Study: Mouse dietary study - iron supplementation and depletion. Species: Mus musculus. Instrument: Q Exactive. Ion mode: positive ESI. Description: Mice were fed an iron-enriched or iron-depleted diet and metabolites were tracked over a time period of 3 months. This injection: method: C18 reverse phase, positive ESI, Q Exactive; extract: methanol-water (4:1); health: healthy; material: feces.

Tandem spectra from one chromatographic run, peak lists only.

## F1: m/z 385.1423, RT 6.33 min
124.0759 : 147 / 180.1020 : 1000 / 303.1703 : 252

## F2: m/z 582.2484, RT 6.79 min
306.0186 : 122 / 306.0471 : 107 / 342.1296 : 70 / 355.2641 : 90 / 393.1507 : 84 / 394.1614 : 96 / 396.1777 : 274 / 408.1759 : 294 / 411.1631 : 101 / 412.1687 : 102 / 414.1896 : 135 / 424.1696 : 175 / 426.1855 : 1000 / 427.1920 : 80 / 440.1674 : 93 / 442.1813 : 99 / 444.1949 : 528 / 468.1948 : 125 / 471.1831 : 84 / 486.2075 : 333 / 504.2184 : 177 / 522.2267 : 196

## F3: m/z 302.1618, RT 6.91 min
92.8614 : 15 / 214.1089 : 24 / 227.1177 : 59 / 228.1247 : 25 / 229.1319 : 34 / 243.1493 : 531 / 256.0807 : 18 / 257.1653 : 24 / 258.1692 : 27 / 273.1240 : 18 / 274.7227 : 16 / 284.1470 : 65 / 287.1393 : 402 / 302.1622 : 1000

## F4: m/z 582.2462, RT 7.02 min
121.0659 : 42 / 262.0656 : 50 / 306.0546 : 66 / 306.0826 : 78 / 306.1113 : 58 / 344.1445 : 104 / 360.1752 : 125 / 370.1617 : 59 / 391.1579 : 66 / 396.1743 : 47 / 408.1750 : 74 / 424.1719 : 63 / 426.1854 : 384 / 429.1733 : 103 / 442.1803 : 105 / 444.1956 : 407 / 458.1765 : 95 / 462.2046 : 166 / 476.1852 : 58 / 486.2060 : 320 / 504.2172 : 1000 / 540.2382 : 77

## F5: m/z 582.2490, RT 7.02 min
306.0670 : 83 / 306.0953 : 64 / 344.1440 : 57 / 360.1769 : 108 / 383.7130 : 47 / 396.1755 : 61 / 408.1768 : 71 / 424.1679 : 94 / 426.1855 : 329 / 429.1735 : 117 / 440.1602 : 62 / 442.1817 : 130 / 444.1955 : 310 / 445.2035 : 46 / 458.1755 : 96 / 462.2076 : 149 / 476.1870 : 66 / 486.2065 : 365 / 504.2172 : 1000 / 505.2190 : 48 / 522.2324 : 89 / 540.2449 : 55

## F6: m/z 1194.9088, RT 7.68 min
81.0704 : 14 / 121.1011 : 13 / 135.1172 : 21 / 149.1325 : 20 / 161.1325 : 18 / 163.1480 : 13 / 175.1482 : 23 / 189.1641 : 23 / 195.1380 : 33 / 215.1790 : 38 / 221.1539 : 29 / 229.1950 : 21 / 243.2106 : 31 / 247.1688 : 23 / 261.1841 : 15 / 275.2002 : 18 / 321.2572 : 40 / 339.2679 : 123 / 357.2789 : 1000 / 375.2890 : 93 / 410.3266 : 108 / 785.5927 : 17

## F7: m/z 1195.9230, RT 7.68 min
81.0704 : 22 / 135.1171 : 30 / 149.1326 : 22 / 161.1328 : 20 / 175.1482 : 28 / 189.1640 : 27 / 195.1383 : 29 / 215.1795 : 47 / 221.1540 : 31 / 229.1952 : 28 / 243.2112 : 40 / 247.1691 : 31 / 275.2002 : 25 / 321.2595 : 35 / 339.2680 : 122 / 340.2725 : 56 / 357.2788 : 1000 / 358.2821 : 461 / 375.2882 : 81 / 376.2914 : 53 / 410.3265 : 107 / 411.3314 : 34

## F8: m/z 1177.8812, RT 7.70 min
135.1172 : 40 / 149.1326 : 38 / 195.1386 : 33 / 221.1538 : 51 / 243.2109 : 37 / 279.1686 : 32 / 321.2610 : 44 / 339.2690 : 167 / 357.2787 : 1000 / 357.3218 : 57 / 358.2818 : 520 / 375.2893 : 59 / 376.2963 : 42 / 460.8942 : 34

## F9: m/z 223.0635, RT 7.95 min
87.9648 : 203 / 93.0775 : 187 / 96.9724 : 313 / 98.9756 : 1000 / 116.9861 : 658 / 117.9901 : 240 / 158.9931 : 187 / 223.0629 : 494

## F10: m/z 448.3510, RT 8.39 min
81.0704 : 27 / 83.0863 : 39 / 95.0863 : 34 / 97.1015 : 35 / 122.0729 : 21 / 123.0808 : 23 / 135.0807 : 27 / 150.0677 : 202 / 151.0755 : 791 / 152.0834 : 95 / 164.0833 : 54 / 165.0912 : 43 / 177.0910 : 34 / 189.0919 : 59 / 191.1069 : 297 / 192.1098 : 22 / 205.1226 : 31 / 306.2252 : 30 / 306.2600 : 38 / 412.3333 : 219 / 430.3439 : 1000 / 448.3563 : 75

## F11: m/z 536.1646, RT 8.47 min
91.0579 : 111 / 114.0739 : 12 / 149.0450 : 219 / 167.0556 : 229 / 221.0844 : 44 / 223.0637 : 51 / 225.0426 : 45 / 239.0954 : 76 / 266.9998 : 22 / 281.0511 : 201 / 283.0306 : 68 / 299.0618 : 1000 / 306.2625 : 20 / 306.2911 : 12 / 322.0765 : 10 / 341.0174 : 15 / 344.9763 : 139 / 359.0291 : 89 / 415.0379 : 137 / 503.1065 : 69

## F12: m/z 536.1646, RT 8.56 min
91.0580 : 101 / 149.0449 : 232 / 167.0556 : 250 / 221.0842 : 48 / 223.0636 : 39 / 225.0428 : 49 / 227.0223 : 13 / 239.0951 : 89 / 266.9992 : 14 / 281.0512 : 216 / 283.0312 : 46 / 297.0834 : 11 / 299.0617 : 1000 / 306.1752 : 10 / 322.0780 : 12 / 324.9836 : 10 / 341.0185 : 20 / 344.9764 : 159 / 359.0282 : 79 / 415.0367 : 155 / 503.1079 : 57
